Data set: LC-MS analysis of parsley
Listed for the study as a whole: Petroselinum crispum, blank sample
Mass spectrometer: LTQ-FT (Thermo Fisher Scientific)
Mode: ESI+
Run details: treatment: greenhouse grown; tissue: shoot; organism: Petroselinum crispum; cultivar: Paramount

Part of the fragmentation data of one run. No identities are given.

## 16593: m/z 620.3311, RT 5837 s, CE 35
ProductMz	Int.
190.8686	58
203.1150	101
204.7930	88
219.0826	82
235.1766	90
247.0895	58
248.9210	103
279.0031	59
292.8599	137
323.1017	131
334.9686	146
380.9991	190
395.0076	275
422.3475	118
422.9670	999
513.0107	179
584.4688	49
602.4659	60

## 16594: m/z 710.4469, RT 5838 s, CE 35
ProductMz	Int.
307.3522	180
424.2009	79
494.9615	101
496.4321	68
497.3816	68
512.8854	58
513.4973	999
515.1248	81
531.2745	278
542.2921	58
597.4010	464
598.6164	538
648.9536	58
650.6219	131
675.1398	185
678.3914	133
691.1876	71
692.6890	164

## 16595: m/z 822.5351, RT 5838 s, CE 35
ProductMz	Int.
335.3523	261
455.4758	198
471.0694	51
509.4084	122
511.2405	928
527.4139	56
560.4044	63
580.4859	78
659.5429	999
663.8047	82
669.9957	88
678.4017	48
683.5696	59
754.3352	101
762.0897	50
768.4433	73
804.1761	124
804.8143	95

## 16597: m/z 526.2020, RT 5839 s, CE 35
ProductMz	Int.
176.8634	241
227.0742	250
280.1918	336
309.2124	285
354.3754	367
412.4405	240
414.2667	354
424.3298	288
451.1066	322
454.4974	392
459.2302	264
480.1664	361
494.2215	429
498.4084	258
506.9418	744
507.8268	999
508.5280	905
509.3445	513

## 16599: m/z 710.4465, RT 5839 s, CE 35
ProductMz	Int.
307.3309	166
339.6835	70
367.2905	62
384.4227	71
392.3069	94
421.3154	66
494.7094	92
508.4130	96
513.2966	999
531.3251	375
580.2365	88
597.3979	232
598.6320	405
650.0812	94
674.5907	99
691.6763	134
692.5244	173
693.5261	102

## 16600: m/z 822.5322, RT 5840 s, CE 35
ProductMz	Int.
303.3447	111
335.1132	375
359.1416	107
401.0217	297
455.1623	210
489.9896	117
511.2537	383
573.5181	164
576.2612	153
607.2062	227
624.5920	131
626.3799	136
634.5453	164
659.5468	999
690.4135	207
716.4252	181
768.5819	116
804.3538	299

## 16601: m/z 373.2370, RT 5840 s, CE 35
ProductMz	Int.
121.0015	705
137.0112	244
151.0652	128
169.0396	137
205.0593	182
211.1547	123
213.0680	150
224.9897	135
231.0439	108
237.2021	94
239.0880	178
287.1242	128
299.2637	143
337.1033	238
354.3755	934
355.2062	999
356.3160	237
357.2197	326

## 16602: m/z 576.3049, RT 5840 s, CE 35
ProductMz	Int.
175.0915	105
191.0932	44
202.9872	157
248.9510	49
278.8888	80
323.1274	163
335.0517	42
336.8846	39
351.0735	107
378.9332	999
468.8373	303
498.9589	54
539.7291	42
540.6218	235
541.3091	37
557.4692	56
558.4407	59
559.1060	70

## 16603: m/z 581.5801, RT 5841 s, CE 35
ProductMz	Int.
221.1255	61
287.0076	61
319.1065	145
321.1943	85
329.1046	81
335.3586	67
429.2264	72
448.9675	111
491.3367	158
507.4346	139
521.3666	78
523.2624	999
524.4393	363
537.3716	77
563.4129	271
564.6158	79
565.3813	131
566.3436	132

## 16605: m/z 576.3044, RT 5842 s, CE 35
ProductMz	Int.
174.9565	131
202.9819	167
248.9580	94
278.9915	70
323.0240	91
335.1262	43
337.1138	34
351.0508	103
368.9338	33
378.9238	999
395.0168	32
468.2983	31
469.0125	265
498.6873	74
515.5394	33
540.7846	223
557.6867	179
558.6182	85

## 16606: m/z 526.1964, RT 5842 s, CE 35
ProductMz	Int.
239.2363	247
284.0854	175
286.1838	149
311.3476	186
352.3630	322
367.7601	276
376.2188	165
408.2540	185
425.2662	239
436.3054	158
437.4899	181
464.5084	250
466.4256	474
476.1425	172
490.9854	161
507.3185	655
508.2872	999
509.3642	430

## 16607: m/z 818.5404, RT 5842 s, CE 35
ProductMz	Int.
321.7424	340
367.2983	268
461.0616	255
489.8156	249
503.3890	208
519.3460	174
563.4061	210
591.5773	265
613.3941	194
629.4565	300
655.4671	379
695.5060	258
759.4336	307
760.9107	207
773.8115	194
775.5078	184
783.4127	218
801.3452	999
